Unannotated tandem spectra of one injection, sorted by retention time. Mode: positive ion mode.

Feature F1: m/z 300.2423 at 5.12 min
158.0589 (2), 159.0687 (100), 160.0727 (16), 168.0874 (5), 172.0763 (66), 173.0830 (11), 184.0775 (26), 185.0840 (16), 186.0924 (12), 188.0718 (4), 198.0899 (8), 298.2185 (68)

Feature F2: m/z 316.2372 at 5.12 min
146.0619 (8), 147.0694 (4), 158.0582 (6), 159.0691 (100), 160.0749 (8), 162.0562 (24), 172.0774 (25), 174.0591 (6), 175.0626 (30), 176.0688 (15), 186.0886 (17), 187.0916 (4), 188.0715 (14), 189.0802 (7), 200.1077 (5), 202.0895 (4), 298.2211 (12), 314.2125 (58)

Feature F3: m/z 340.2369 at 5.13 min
144.0737 (16), 158.0593 (37), 159.0694 (100), 172.0793 (30), 175.0800 (11), 184.0796 (15), 185.0807 (13), 186.0562 (18), 188.0731 (18), 189.1499 (11), 196.0762 (11), 198.0926 (53), 200.1042 (18), 202.0893 (19), 210.0899 (11), 214.0814 (11), 244.1282 (24), 324.2335 (18)

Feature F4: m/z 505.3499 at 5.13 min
83.0863 (6), 93.0689 (3), 95.0811 (3), 97.0663 (4), 107.0880 (3), 109.1050 (3), 111.1147 (5), 135.1176 (17), 153.1282 (100), 154.1329 (10), 171.1365 (32), 172.1430 (4), 173.1456 (3), 189.1486 (4)

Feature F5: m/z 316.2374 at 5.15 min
130.0673 (5), 144.0422 (5), 146.0637 (7), 147.0677 (10), 158.0606 (7), 159.0685 (100), 160.0711 (18), 162.0543 (27), 172.0763 (33), 173.0838 (4), 175.0642 (26), 176.0683 (13), 186.0916 (36), 188.0709 (20), 189.0742 (7), 256.1644 (4), 298.2215 (6), 314.2135 (59)

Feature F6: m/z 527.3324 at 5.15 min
153.1276 (4), 169.0486 (8), 187.0592 (16), 188.0731 (4), 211.1306 (60), 212.1357 (15), 317.1293 (8), 340.1708 (5), 357.1889 (56), 358.1937 (10), 361.8363 (4), 381.2637 (100), 381.3916 (5), 382.2645 (24), 382.4303 (5), 383.2700 (8), 416.2281 (5), 440.2679 (5)

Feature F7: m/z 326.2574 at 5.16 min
146.0611 (6), 158.0611 (5), 159.0675 (40), 160.0738 (17), 172.0775 (62), 173.0815 (29), 182.0969 (7), 183.0674 (4), 184.0779 (24), 185.0841 (15), 186.0928 (11), 197.0771 (5), 198.0920 (25), 199.0998 (10), 200.1078 (6), 211.0983 (8), 212.1084 (11), 324.2344 (100)

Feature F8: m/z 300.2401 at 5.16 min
91.0542 (11), 117.0557 (9), 143.0837 (8), 159.0721 (61), 160.0659 (17), 168.0919 (9), 172.0769 (80), 173.0838 (20), 175.0614 (23), 176.0682 (10), 183.0632 (13), 184.0769 (68), 185.0808 (21), 186.0780 (21), 203.0998 (8), 221.0858 (15), 245.1152 (10), 298.2199 (100)

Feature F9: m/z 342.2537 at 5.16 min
158.0591 (57), 159.0689 (100), 160.0728 (19), 172.0788 (46), 173.0872 (23), 175.0618 (20), 183.0693 (22), 184.0800 (17), 185.0848 (19), 186.0885 (23), 200.1022 (25), 214.0876 (23), 225.1167 (22), 238.1230 (22), 245.1351 (21), 324.2325 (42), 325.2415 (21), 340.2282 (82)

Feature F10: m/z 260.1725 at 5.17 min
131.0644 (18), 146.0655 (14), 159.0763 (30), 162.0600 (15), 172.1071 (10), 175.0598 (100), 176.0693 (36), 186.0506 (10), 188.0605 (16), 189.0834 (11), 202.0837 (19), 205.1123 (15), 258.1526 (23)

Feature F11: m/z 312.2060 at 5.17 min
146.0633 (12), 159.0682 (13), 162.0566 (10), 174.0542 (38), 175.0650 (100), 176.0766 (16), 186.0549 (26), 188.0702 (40), 189.0767 (19), 199.0620 (16), 200.0808 (13), 202.0903 (10), 212.0717 (13), 221.1048 (9), 227.0970 (10), 245.1083 (28), 263.1252 (11), 265.1272 (8)

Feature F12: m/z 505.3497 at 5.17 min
93.0697 (2), 95.0863 (7), 97.0664 (3), 107.0867 (5), 111.0873 (4), 135.1180 (30), 153.1293 (100), 154.1320 (15), 171.1394 (48), 172.1449 (5), 310.0943 (3)

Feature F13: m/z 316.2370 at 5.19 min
144.0479 (5), 146.0719 (5), 158.0609 (6), 159.0699 (100), 160.0751 (14), 162.0574 (22), 172.0768 (32), 174.0603 (5), 175.0634 (40), 176.0716 (6), 186.0919 (33), 187.0948 (8), 188.0683 (20), 189.0774 (8), 200.1065 (6), 214.1217 (5), 298.2212 (8), 314.2119 (40)

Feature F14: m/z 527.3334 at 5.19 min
72.0520 (5), 169.0533 (8), 187.0621 (13), 211.1319 (79), 212.1311 (5), 221.0388 (5), 250.1709 (6), 326.1232 (5), 339.1781 (7), 353.1117 (5), 357.1913 (66), 358.1967 (22), 381.2640 (100), 382.2667 (17), 383.2540 (7), 397.2303 (5), 411.2076 (5), 510.2751 (5)

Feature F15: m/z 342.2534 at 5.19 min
158.0664 (71), 159.0672 (77), 160.0774 (25), 162.0584 (31), 172.0762 (32), 183.0683 (30), 184.0734 (50), 196.0787 (40), 198.0939 (55), 199.0944 (39), 200.0966 (48), 210.0902 (26), 214.0922 (34), 230.0705 (22), 266.1561 (26), 324.2351 (43), 325.2323 (28), 340.2278 (100)

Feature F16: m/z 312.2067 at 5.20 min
91.0543 (34), 146.0658 (33), 153.0647 (17), 159.0708 (41), 162.0568 (21), 170.0875 (33), 172.0956 (18), 174.0575 (36), 175.0651 (92), 176.0731 (28), 186.0649 (34), 188.0697 (100), 193.0447 (17), 199.0627 (17), 200.0739 (19), 202.0875 (18), 226.0899 (26), 312.2098 (65)

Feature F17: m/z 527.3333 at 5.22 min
169.0441 (23), 172.1327 (7), 187.0588 (14), 211.1324 (99), 212.1326 (19), 213.1358 (6), 229.1483 (6), 269.1598 (6), 273.1061 (6), 301.1299 (8), 313.0994 (9), 314.1605 (6), 349.1706 (7), 357.1907 (92), 358.1925 (17), 381.2635 (100), 382.2645 (18), 461.4536 (6)

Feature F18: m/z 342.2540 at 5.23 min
158.0593 (22), 159.0707 (100), 162.0571 (17), 172.0782 (48), 175.0623 (41), 176.0687 (17), 183.0662 (20), 184.0823 (34), 185.0845 (18), 186.0714 (18), 196.0741 (29), 200.1048 (27), 212.1095 (42), 214.0846 (26), 228.1357 (20), 324.2365 (30), 325.2495 (22), 340.2231 (58)

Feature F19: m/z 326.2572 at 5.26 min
145.0567 (6), 146.0579 (3), 159.0706 (42), 160.0741 (17), 172.0777 (62), 173.0818 (24), 174.0825 (4), 175.0658 (3), 182.0903 (4), 184.0779 (23), 185.0883 (21), 186.0924 (16), 198.0935 (36), 199.1018 (7), 214.1201 (4), 224.1101 (4), 225.1104 (5), 324.2337 (100)

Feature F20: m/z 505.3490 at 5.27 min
83.0853 (2), 95.0862 (3), 97.0654 (4), 107.0889 (2), 111.0849 (4), 135.1180 (23), 136.1202 (3), 153.1289 (100), 154.1318 (10), 171.1392 (46), 172.1443 (2), 189.1486 (2)

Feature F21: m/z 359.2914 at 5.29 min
69.0713 (12), 71.0547 (6), 83.0889 (14), 93.0676 (18), 94.0748 (5), 95.0879 (5), 97.0671 (16), 98.0694 (4), 107.0848 (11), 109.1029 (10), 111.1177 (20), 120.0890 (6), 135.1192 (26), 136.1242 (5), 153.1275 (100), 154.1343 (8), 171.1395 (46), 228.0976 (6)

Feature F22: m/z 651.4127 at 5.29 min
85.0210 (10), 86.0349 (7), 107.0888 (9), 109.1066 (7), 111.0522 (8), 135.1146 (11), 149.0617 (7), 153.0570 (20), 153.1302 (100), 154.1392 (8), 157.0492 (17), 171.1411 (84), 172.1409 (11), 202.0751 (9), 223.1287 (7), 257.1043 (7), 275.1173 (10), 649.4208 (7)

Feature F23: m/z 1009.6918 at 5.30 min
135.1192 (8), 153.1286 (61), 154.1344 (3), 171.1401 (100), 172.1417 (9), 189.1503 (30), 190.1536 (4), 239.0947 (6), 257.1037 (4), 275.1143 (5), 293.1241 (10), 323.2606 (2), 341.2692 (11), 342.2743 (4), 359.2826 (16), 360.2828 (2)

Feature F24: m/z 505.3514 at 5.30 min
83.0861 (2), 93.0721 (3), 97.0636 (3), 107.0897 (2), 109.1020 (3), 111.1178 (2), 135.1192 (19), 153.1295 (100), 154.1318 (7), 171.1401 (47), 172.1428 (4)

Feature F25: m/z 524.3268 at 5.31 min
83.0927 (8), 135.1186 (16), 140.9837 (7), 153.1296 (27), 169.0475 (12), 173.1459 (7), 203.0276 (9), 211.1312 (39), 227.0975 (11), 228.1072 (7), 245.0372 (14), 270.1749 (8), 357.1926 (51), 363.2449 (7), 381.2643 (100), 382.2642 (9), 415.2342 (8), 433.2398 (7)

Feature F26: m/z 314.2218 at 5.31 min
146.0652 (29), 159.0704 (13), 160.0952 (13), 170.1042 (25), 171.0388 (21), 175.0650 (100), 176.0672 (24), 186.0569 (29), 187.0609 (13), 188.0718 (52), 189.0778 (21), 200.0685 (12), 203.0883 (13), 227.0921 (32), 245.1023 (12), 263.1181 (14), 273.1375 (14), 312.2351 (41)

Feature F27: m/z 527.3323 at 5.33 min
103.0544 (5), 161.0116 (5), 161.1380 (5), 169.0471 (7), 187.0569 (11), 188.0645 (5), 193.1065 (5), 211.1311 (62), 303.9962 (4), 304.1185 (5), 329.1483 (6), 357.1900 (75), 358.1863 (11), 381.2593 (100), 382.2615 (26), 383.2661 (4), 436.8952 (6), 507.3989 (5)

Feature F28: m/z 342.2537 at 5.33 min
144.0460 (19), 158.0584 (15), 159.0692 (100), 160.0770 (23), 162.0560 (22), 172.0777 (43), 173.0825 (21), 175.0613 (21), 186.0902 (27), 187.0955 (18), 188.0732 (15), 198.0928 (20), 200.1062 (34), 214.1189 (23), 244.1283 (24), 258.1442 (17), 284.1920 (15), 324.2347 (25)

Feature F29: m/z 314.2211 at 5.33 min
130.0812 (8), 146.0612 (22), 147.0700 (17), 170.0958 (22), 173.0891 (15), 174.0638 (17), 175.0664 (100), 176.0801 (9), 186.0585 (44), 188.0723 (48), 189.0777 (19), 200.1043 (15), 202.0781 (10), 213.0755 (8), 227.0936 (16), 245.1071 (15), 296.3361 (10), 312.2143 (33)

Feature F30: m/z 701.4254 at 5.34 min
71.0492 (12), 169.0503 (9), 189.8695 (13), 211.1314 (10), 235.0616 (9), 239.0952 (13), 240.1609 (9), 315.1059 (62), 316.1125 (10), 375.1609 (10), 385.2278 (9), 409.2927 (100), 410.2983 (20), 503.2644 (20), 504.2451 (12), 532.2921 (9), 555.3459 (32), 699.4326 (11)

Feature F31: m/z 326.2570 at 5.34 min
146.0265 (24), 159.0726 (17), 160.0775 (14), 172.0779 (36), 175.0595 (7), 180.0487 (7), 183.0805 (6), 184.0996 (7), 185.0869 (8), 186.0977 (13), 188.0732 (10), 190.0332 (11), 198.0896 (23), 217.0482 (7), 225.0940 (8), 231.1300 (8), 324.2338 (16), 326.2527 (100)

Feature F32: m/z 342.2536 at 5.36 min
159.0690 (100), 160.0732 (18), 162.0573 (47), 172.0738 (59), 175.0701 (28), 184.0605 (9), 186.0922 (16), 197.0805 (10), 199.0862 (10), 200.1056 (35), 202.0833 (13), 214.1209 (15), 228.1449 (10), 231.1101 (11), 244.1378 (10), 252.1400 (12), 254.1539 (9), 324.2364 (31)

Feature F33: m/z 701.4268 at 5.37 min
127.0384 (8), 169.0536 (8), 203.0268 (8), 211.1318 (25), 302.1313 (7), 315.1096 (100), 316.0994 (14), 317.1235 (11), 333.1166 (19), 357.1756 (12), 409.2929 (68), 410.2945 (19), 503.2373 (12), 531.2851 (8), 532.2910 (9), 555.3533 (32), 557.3640 (10), 659.0537 (8)

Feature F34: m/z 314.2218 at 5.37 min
146.0582 (26), 149.0144 (9), 162.0563 (9), 172.0739 (18), 174.0574 (14), 175.0623 (100), 176.0667 (22), 184.1184 (8), 186.0577 (37), 187.0583 (9), 188.0750 (27), 189.0882 (11), 200.0678 (9), 212.0746 (7), 213.0750 (7), 229.1113 (8), 247.1247 (8), 312.2245 (37)

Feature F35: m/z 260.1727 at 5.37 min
146.0647 (48), 147.0679 (52), 158.0566 (16), 161.0841 (15), 175.0649 (100), 176.0656 (28), 185.1038 (12), 186.0619 (20), 188.0663 (34), 189.0744 (11), 217.1040 (11), 228.1352 (13)

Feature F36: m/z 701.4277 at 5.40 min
85.0266 (7), 169.0462 (8), 207.0153 (6), 211.1333 (28), 264.0487 (7), 269.0855 (6), 315.1059 (86), 316.1102 (18), 333.1217 (21), 403.3506 (8), 409.2936 (100), 410.2898 (18), 503.2490 (25), 504.2550 (7), 531.2998 (8), 532.2883 (6), 555.3495 (42), 556.3469 (12)

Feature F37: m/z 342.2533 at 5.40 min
159.0707 (100), 162.0565 (17), 172.0774 (82), 173.0867 (17), 174.0524 (20), 175.0641 (52), 184.0734 (14), 186.0922 (22), 188.0730 (18), 198.0983 (16), 200.1059 (17), 213.1124 (10), 228.1331 (11), 230.1133 (16), 244.1374 (20), 258.1471 (14), 324.2270 (27), 325.2367 (14)

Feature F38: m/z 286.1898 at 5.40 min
132.0439 (5), 140.0500 (5), 146.0630 (25), 147.0680 (19), 174.0560 (6), 175.0643 (100), 176.0710 (14), 186.0551 (92), 187.0575 (16), 188.0710 (51), 189.0796 (18), 200.0711 (11), 201.0838 (14), 203.0905 (7), 214.0812 (9), 240.1013 (6), 270.1820 (6), 284.3298 (13)

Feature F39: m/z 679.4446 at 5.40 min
107.0859 (10), 111.0499 (10), 129.0553 (9), 135.1191 (24), 147.0675 (12), 153.1281 (97), 163.1481 (67), 164.1518 (12), 171.0647 (11), 171.1389 (100), 181.1586 (82), 182.1640 (13), 189.1470 (10), 199.1709 (84), 200.1721 (12), 217.1790 (12), 239.0914 (26), 275.1175 (10)

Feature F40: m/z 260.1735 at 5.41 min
119.0779 (18), 146.0648 (18), 147.0727 (28), 174.0524 (25), 175.0652 (100), 176.0735 (34), 177.0716 (20), 186.0475 (37), 188.0736 (36), 189.0841 (23), 201.0741 (31), 258.1471 (19), 258.2802 (26)

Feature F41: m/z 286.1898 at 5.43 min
104.0531 (6), 143.0760 (5), 146.0607 (11), 147.0667 (5), 154.0676 (4), 159.0650 (7), 170.0395 (4), 174.0529 (9), 175.0639 (80), 184.0773 (7), 186.0583 (100), 187.0624 (11), 188.0678 (12), 189.0789 (8), 200.0719 (8), 202.0862 (8), 268.1664 (4), 284.3206 (6)

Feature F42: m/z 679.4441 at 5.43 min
81.0657 (9), 135.1185 (25), 153.0531 (9), 153.1282 (89), 163.1482 (64), 164.1519 (11), 171.0660 (8), 171.1392 (94), 172.1442 (15), 181.1590 (67), 182.1640 (12), 189.1505 (12), 199.1706 (100), 200.1725 (18), 239.0950 (35), 257.1079 (13), 275.1124 (16), 293.1267 (26)

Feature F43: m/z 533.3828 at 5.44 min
81.0714 (13), 91.0541 (8), 95.0760 (7), 99.0753 (7), 121.0998 (10), 135.1135 (15), 137.1279 (14), 153.1286 (100), 154.1309 (12), 161.1344 (42), 163.1485 (25), 167.1428 (8), 171.1371 (42), 179.1407 (12), 181.1611 (33), 193.0798 (8), 199.1692 (28), 531.3964 (9)

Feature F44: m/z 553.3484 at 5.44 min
211.1336 (60), 231.0910 (13), 237.1573 (10), 243.1531 (13), 270.1847 (8), 271.1180 (12), 299.1477 (9), 350.1110 (11), 357.1893 (100), 358.1895 (18), 386.2540 (15), 407.2724 (99), 409.2932 (7), 519.8214 (13)

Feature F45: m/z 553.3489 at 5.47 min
187.0604 (14), 193.1506 (14), 209.1301 (10), 211.1315 (94), 230.0941 (13), 237.1459 (23), 287.1868 (10), 348.2410 (11), 357.1869 (86), 358.1896 (20), 359.1857 (11), 364.2530 (11), 385.2206 (20), 407.2765 (100), 408.2829 (28), 409.2930 (18), 465.3763 (22), 551.3564 (10)

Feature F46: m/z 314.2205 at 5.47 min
104.0531 (11), 146.0588 (23), 147.0629 (18), 172.0819 (9), 175.0627 (100), 176.0765 (17), 186.0567 (54), 188.0740 (63), 189.0797 (11), 201.0791 (9), 202.0833 (18), 230.1134 (11), 242.1106 (10), 263.1174 (9), 270.1887 (20), 272.2001 (11), 301.1022 (10), 312.1895 (18)

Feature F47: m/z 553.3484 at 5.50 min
153.1278 (12), 172.9865 (9), 173.0452 (11), 187.0609 (9), 211.1304 (77), 219.1381 (8), 239.1606 (8), 273.0846 (9), 357.1923 (100), 358.1941 (32), 383.2041 (17), 385.2100 (13), 407.2773 (81), 407.4713 (8), 408.2830 (40), 409.2965 (40), 431.1325 (10), 510.1166 (9)

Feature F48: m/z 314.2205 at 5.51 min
146.0602 (14), 158.0651 (12), 174.0612 (16), 175.0623 (100), 176.0769 (9), 186.0612 (28), 187.0520 (13), 188.0777 (24), 189.0752 (10), 190.0893 (10), 191.0836 (10), 193.1155 (10), 201.0704 (11), 202.0891 (12), 221.1146 (14), 265.1483 (10), 272.2017 (14), 312.2002 (14)

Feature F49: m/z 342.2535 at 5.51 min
130.0668 (24), 145.0500 (19), 159.0684 (78), 160.0830 (20), 170.0481 (30), 172.0906 (21), 175.0625 (99), 176.0651 (42), 184.0780 (49), 186.0553 (64), 188.0736 (100), 189.0825 (44), 200.0825 (32), 214.0949 (39), 259.8197 (25), 271.0870 (26), 297.0901 (29), 340.2537 (65)

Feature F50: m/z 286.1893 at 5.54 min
128.0508 (8), 146.0624 (25), 147.0684 (19), 148.0750 (8), 159.0605 (8), 174.0529 (21), 175.0633 (84), 176.0685 (13), 186.0561 (100), 187.0598 (12), 188.0741 (30), 190.0894 (11), 216.1104 (9), 240.1810 (9), 251.8879 (9), 266.1562 (8), 284.2108 (8), 284.3353 (17)

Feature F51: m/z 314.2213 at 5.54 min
132.0443 (9), 146.0665 (12), 155.0903 (14), 157.0891 (11), 159.0525 (15), 173.0704 (13), 175.0627 (100), 176.0659 (15), 186.0553 (39), 188.0751 (29), 199.0600 (11), 200.1136 (9), 212.0721 (9), 214.0912 (11), 232.0810 (11), 245.1855 (9), 297.1673 (9), 312.2012 (13)

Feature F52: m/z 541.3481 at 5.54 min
140.0806 (18), 171.0554 (18), 172.0489 (22), 185.0698 (21), 211.1276 (93), 225.1521 (76), 227.1455 (24), 283.2628 (24), 300.2961 (22), 335.1871 (16), 357.1927 (78), 371.2016 (61), 372.2143 (34), 391.1560 (24), 395.2778 (100), 396.2783 (34), 458.3638 (18), 479.2296 (29)

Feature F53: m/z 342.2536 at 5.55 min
132.0590 (44), 158.0572 (90), 170.0626 (50), 175.0618 (100), 176.0878 (57), 183.0636 (53), 184.0698 (44), 185.0785 (51), 189.0848 (43), 198.0927 (79), 202.0932 (68), 221.9876 (43), 227.1263 (43), 228.1293 (56), 258.1511 (43), 306.1008 (46), 339.2656 (44), 340.2480 (53)

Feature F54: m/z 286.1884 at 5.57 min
146.0616 (14), 147.0695 (29), 148.0669 (5), 175.0653 (59), 176.0596 (8), 177.0760 (12), 186.0555 (100), 187.0590 (18), 188.0715 (34), 198.0894 (7), 199.0685 (7), 200.0770 (9), 202.0882 (14), 205.2400 (8), 210.0898 (5), 214.0941 (9), 221.1047 (6), 257.8606 (7)

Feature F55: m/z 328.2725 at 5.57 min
69.0752 (7), 95.0938 (7), 139.0111 (6), 147.0371 (5), 159.0679 (40), 160.0718 (10), 172.0750 (35), 176.1611 (6), 184.0763 (11), 185.0839 (12), 186.0954 (18), 191.8948 (6), 198.0894 (8), 224.1003 (7), 225.0651 (7), 245.1051 (11), 312.2643 (7), 326.2510 (100)

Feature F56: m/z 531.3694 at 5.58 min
81.0703 (9), 93.0714 (8), 95.0871 (18), 97.0618 (9), 111.1169 (13), 119.0899 (9), 135.1185 (35), 137.1328 (35), 138.1360 (10), 153.1295 (100), 161.1337 (73), 162.1424 (7), 163.1484 (7), 171.1387 (37), 172.1448 (8), 179.1427 (44), 181.1603 (9), 199.1707 (7)

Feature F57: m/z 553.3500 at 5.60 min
169.0433 (14), 187.0617 (21), 203.0903 (7), 209.0929 (9), 211.1319 (91), 212.1342 (6), 300.1103 (12), 336.3537 (7), 339.2121 (6), 357.1887 (80), 358.1985 (23), 385.2143 (8), 407.2784 (100), 408.2774 (16), 409.2952 (23), 410.2881 (6), 437.2272 (8), 461.9717 (7)

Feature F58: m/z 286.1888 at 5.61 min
146.0591 (12), 147.0666 (15), 172.0733 (4), 174.0560 (6), 175.0650 (66), 176.0669 (14), 184.0789 (6), 186.0564 (100), 187.0594 (7), 187.1909 (5), 188.0702 (24), 189.0766 (15), 202.0860 (12), 203.8631 (5), 214.0903 (5), 244.1377 (4), 260.7855 (5), 278.1312 (5)

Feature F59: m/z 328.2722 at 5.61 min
116.1058 (9), 142.0635 (10), 159.0678 (38), 160.0743 (17), 169.0847 (9), 172.0786 (47), 174.0606 (7), 184.0726 (41), 185.0531 (9), 186.0916 (17), 214.1183 (8), 221.1328 (12), 225.1126 (8), 233.0910 (8), 245.0525 (8), 253.1124 (13), 271.1280 (8), 326.2464 (100)

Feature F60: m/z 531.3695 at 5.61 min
93.0721 (6), 95.0847 (18), 97.0658 (6), 111.1162 (6), 121.1034 (6), 133.1006 (9), 135.1180 (34), 136.1232 (7), 137.1333 (15), 153.1288 (100), 154.1301 (13), 161.1351 (43), 163.1499 (21), 171.1393 (37), 179.1467 (27), 181.1571 (31), 199.1708 (19), 390.6629 (7)

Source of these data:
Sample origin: Pseudomonas aeruginosa
MS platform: microTOF LC
Strain: PA14
Genotype: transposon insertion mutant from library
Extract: ethyl acetate/methanol
Project: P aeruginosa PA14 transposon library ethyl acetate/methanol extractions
